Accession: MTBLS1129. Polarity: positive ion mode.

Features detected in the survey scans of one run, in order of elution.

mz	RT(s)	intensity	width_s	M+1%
736.586	636	2.1e4	2	-
463.741	636	2.1e4	1	-
477.756	636	2.0e4	2	-
575.504	636	2.0e4	3	46
716.515	636	1.9e4	2	-
793.075	636	1.9e4	1	-
380.268	636	1.9e4	3	-
797.623	636	1.7e4	2	-
364.260	636	1.7e4	2	-
361.272	636	1.6e4	2	-
689.559	636	1.5e4	2	-
476.310	636	1.5e4	2	-
405.786	636	1.5e4	2	46
806.082	636	1.5e4	2	-
731.597	636	1.5e4	2	-
378.750	636	1.3e4	3	-
394.749	636	1.3e4	2	54
339.218	636	1.3e4	2	-
422.761	636	1.3e4	1	-
331.842	636	1.1e4	2	-
776.058	636	1.1e4	1	-
373.269	636	1.1e4	2	-
416.789	636	9.8e3	2	54
422.230	636	9.3e3	2	-
385.282	636	9.3e3	2	-
738.526	636	9.1e3	2	-
490.811	636	9.0e3	2	-
461.800	636	8.9e3	1	-
625.514	636	8.8e3	3	-
822.636	636	8.2e3	2	-
346.257	636	8.2e3	2	-
360.845	636	7.9e3	2	-
473.734	636	7.7e3	2	-
800.624	636	7.6e3	1	-
423.767	636	7.5e3	2	-
426.819	636	7.4e3	2	-
476.744	636	7.4e3	2	-
611.536	636	7.3e3	2	-
360.222	636	7.2e3	2	-
408.771	636	7.1e3	3	-
502.502	636	6.7e3	2	-
788.046	636	6.5e3	1	-
438.792	636	6.5e3	2	-
345.209	636	6.3e3	2	-
762.030	636	6.2e3	2	-
369.742	636	6.1e3	2	-
760.051	636	6.1e3	2	-
758.038	636	5.8e3	2	-
583.504	636	5.5e3	2	-
532.374	636	5.4e3	2	-
450.297	636	5.1e3	1	-
605.546	637	1.5e4	3	-
248.900	637	1.4e4	7	-
420.762	637	1.3e4	2	-
143.978	637	1.1e4	3	-
299.885	637	9.9e3	2	-
485.740	637	7.4e3	3	-
701.552	637	6.6e3	2	-
414.735	637	6.1e3	2	-
599.502	637	5.9e3	3	-
377.736	637	5.5e3	2	-
429.732	637	4.5e3	2	-
247.891	637	2.1e4	4	-
421.226	637	1.5e4	2	-
347.817	637	1.4e4	8	-
335.163	637	1.4e4	2	-
472.733	637	1.4e4	2	-
242.913	637	1.3e4	4	-
370.746	637	8.3e3	3	-
471.721	637	6.6e3	2	-
479.224	637	4.4e3	1	-
480.721	637	3.9e3	3	-
100.955	637	1.6e4	4	-
406.746	637	9.7e3	2	-
303.885	637	8.8e3	7	-
155.973	637	6.6e3	2	-
135.991	637	5.5e3	3	-
265.900	637	5.2e3	10	-
94.964	637	3.5e3	4	-
124.955	638	1.9e4	4	-
953.422	638	1.7e4	1	-
969.415	638	1.3e4	1	-
971.420	638	9.8e3	1	-
167.984	638	9.5e3	4	-
951.417	638	8.0e3	1	-
279.859	638	4.1e3	3	-
200.972	638	3.9e3	4	-
284.917	638	3.6e3	3	-
942.401	638	3.6e3	2	-
190.107	638	3.3e3	2	-
945.405	638	1.5e4	1	-
129.952	638	9.1e3	34	-
259.892	638	7.8e3	3	-
254.915	638	7.6e3	2	-
197.914	638	7.3e3	3	-
213.889	638	6.1e3	2	-
296.860	638	4.1e3	3	-
463.259	638	3.9e3	2	-
100.510	638	3.7e3	6	-
348.826	638	3.2e3	3	-
145.933	638	2.7e3	3	-
115.962	638	1.5e4	7	-
133.926	638	1.3e4	3	-
163.097	638	8.8e3	6	-
156.984	638	7.1e3	5	-
108.961	638	6.0e3	6	-
243.922	638	6.0e3	7	-
277.856	638	5.9e3	3	-
149.081	638	5.7e3	6	-
117.958	638	5.4e3	7	-
201.974	638	4.6e3	3	-
189.112	638	4.5e3	4	-
72.937	638	3.7e3	49	-
209.936	638	3.5e3	2	-
295.866	638	2.6e3	3	-
184.002	639	1.3e4	12	-
91.504	639	1.1e4	6	-
278.891	639	1.0e4	6	-
186.954	639	8.4e3	7	-
238.943	639	7.9e3	4	-
215.924	639	5.6e3	3	-
90.008	639	5.3e3	3	-
256.951	639	4.7e3	9	-
280.887	639	4.3e3	4	-
69.995	639	3.4e3	3	-
249.918	639	2.6e3	3	-
68.993	639	1.2e4	9	-
165.112	639	8.5e3	5	-
272.933	639	8.3e3	8	-
99.512	639	8.2e3	6	-
294.862	639	3.8e3	6	-
252.971	639	3.5e3	4	-
305.904	639	3.0e3	8	-
88.508	639	2.8e3	14	-
247.167	639	1.7e4	5	-
258.887	639	1.6e4	24	-
118.064	639	1.3e4	11	-
125.081	639	1.2e4	7	-
278.894	639	9.6e3	6	-
127.966	639	8.7e3	6	-
136.462	639	5.0e3	8	-
69.993	639	3.7e3	4	-
293.855	639	3.2e3	3	-
195.991	639	2.8e3	6	-
250.893	639	2.8e3	8	-
276.895	640	1.2e4	32	-
126.955	640	1.2e4	29	-
98.511	640	1.0e4	19	-
408.781	640	2.8e3	4	-
262.915	640	3.6e3	6	-
233.965	640	2.7e3	8	-
184.984	640	4.1e3	7	-
392.815	641	1.2e4	7	-
149.955	641	7.1e3	7	-
129.067	641	5.4e3	5	-
325.869	641	3.7e3	14	-
216.950	641	3.4e3	4	-
217.952	641	2.6e3	5	-
275.888	641	1.6e4	8	-
61.007	641	9.4e3	8	-
189.960	641	4.5e3	6	-
56.966	641	4.0e3	16	-
245.914	641	3.5e3	2	-
240.965	641	2.7e3	3	-
156.040	641	6.5e3	8	16
128.476	641	2.6e3	8	-
239.966	642	1.6e4	7	-
176.970	642	7.9e3	14	-
237.907	642	6.8e3	5	-
216.947	642	3.2e3	3	-
360.850	642	2.9e3	3	-
123.040	642	1.5e4	15	-
82.014	642	6.5e3	15	-
257.975	642	4.4e3	13	-
167.548	642	4.2e3	26	-
241.995	642	2.6e3	3	-
282.903	642	3.6e3	5	-
151.034	642	6.3e3	22	-
73.531	642	4.7e3	10	-
297.875	643	8.1e3	11	-
154.003	643	6.1e3	14	-
244.946	643	5.7e3	11	-
298.045	643	3.2e3	2	-
148.976	643	7.3e3	15	-
199.187	643	4.4e3	29	-
315.877	643	3.2e3	5	-
338.901	643	2.9e3	15	-
168.023	644	4.3e3	17	-
226.955	644	3.9e3	6	-
102.012	644	3.8e3	54	-
171.992	644	1.5e4	22	-
238.943	644	2.7e3	3	-
236.939	645	9.2e3	22	-
261.895	646	4.6e3	5	-
307.907	647	4.6e3	2	-
241.881	647	3.4e3	6	-
322.869	647	2.7e3	13	-
282.903	647	2.6e3	3	-
210.936	647	3.1e3	27	-
363.895	648	3.0e3	18	-
